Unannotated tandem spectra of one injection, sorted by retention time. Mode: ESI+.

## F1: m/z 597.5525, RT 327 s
288.291: 17; 296.276: 15; 307.226: 9; 308.342: 11; 309.114: 9; 310.272: 100;
311.273: 34; 311.330: 8; 384.211: 10; 450.999: 10

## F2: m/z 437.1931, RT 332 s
135.001: 11; 136.927: 11; 249.292: 10; 307.307: 13; 313.308: 10; 328.235: 10;
337.168: 11; 338.195: 12; 409.158: 10; 437.191: 100

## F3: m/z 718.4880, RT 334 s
184.077: 9; 290.090: 9; 304.284: 100; 305.291: 11; 306.291: 16; 388.909: 9;
437.189: 12; 438.193: 14; 575.514: 9; 577.523: 11

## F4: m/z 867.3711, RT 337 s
207.928: 3; 228.840: 3; 437.193: 4; 439.206: 4; 453.112: 3; 453.169: 100;
454.173: 32; 454.276: 3; 455.171: 11; 456.173: 4

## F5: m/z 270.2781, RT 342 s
97.990: 19; 115.009: 14; 115.053: 12; 116.004: 13; 159.068: 100; 160.074: 32;
169.092: 12; 172.075: 90; 184.075: 18; 186.094: 13

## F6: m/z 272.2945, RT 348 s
97.993: 14; 148.087: 16; 159.068: 100; 160.070: 25; 172.075: 69; 173.081: 36;
208.097: 15; 226.256: 16; 227.249: 16; 230.140: 17

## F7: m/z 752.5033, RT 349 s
184.077: 31; 299.086: 15; 316.309: 15; 338.117: 34; 338.303: 15; 365.121: 15;
383.233: 16; 437.195: 100; 438.192: 58; 476.122: 16

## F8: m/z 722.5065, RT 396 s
131.067: 22; 133.084: 45; 177.114: 30; 184.073: 100; 185.073: 20; 291.230: 59;
317.244: 21; 577.521: 20; 578.515: 23; 666.486: 35

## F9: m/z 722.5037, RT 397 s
131.074: 19; 133.089: 41; 175.099: 13; 184.074: 100; 211.131: 13; 291.229: 24;
335.262: 36; 353.220: 13; 578.516: 34; 666.488: 32

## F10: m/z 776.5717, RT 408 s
117.092: 15; 133.089: 16; 177.112: 39; 184.074: 100; 213.222: 14; 257.249: 12;
310.309: 12; 341.302: 30; 464.314: 23; 482.324: 29

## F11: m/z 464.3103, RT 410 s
95.088: 20; 104.111: 21; 140.143: 21; 184.070: 35; 229.032: 26; 256.295: 23;
390.879: 21; 402.032: 21; 448.032: 22; 464.306: 100

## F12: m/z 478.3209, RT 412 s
133.088: 10; 184.068: 10; 195.077: 10; 251.156: 16; 264.309: 11; 285.157: 10;
304.233: 10; 318.983: 11; 341.293: 13; 478.322: 100

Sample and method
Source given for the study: Pseudomonas aeruginosa group
Mass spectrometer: maXis
Study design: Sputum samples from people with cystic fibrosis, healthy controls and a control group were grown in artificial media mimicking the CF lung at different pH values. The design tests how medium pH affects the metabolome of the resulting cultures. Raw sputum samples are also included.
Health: cystic fibrosis
Material: sputum culture in artificial CF medium
Setting: pH 7.5
Title: WinCF pH Experiments
MassIVE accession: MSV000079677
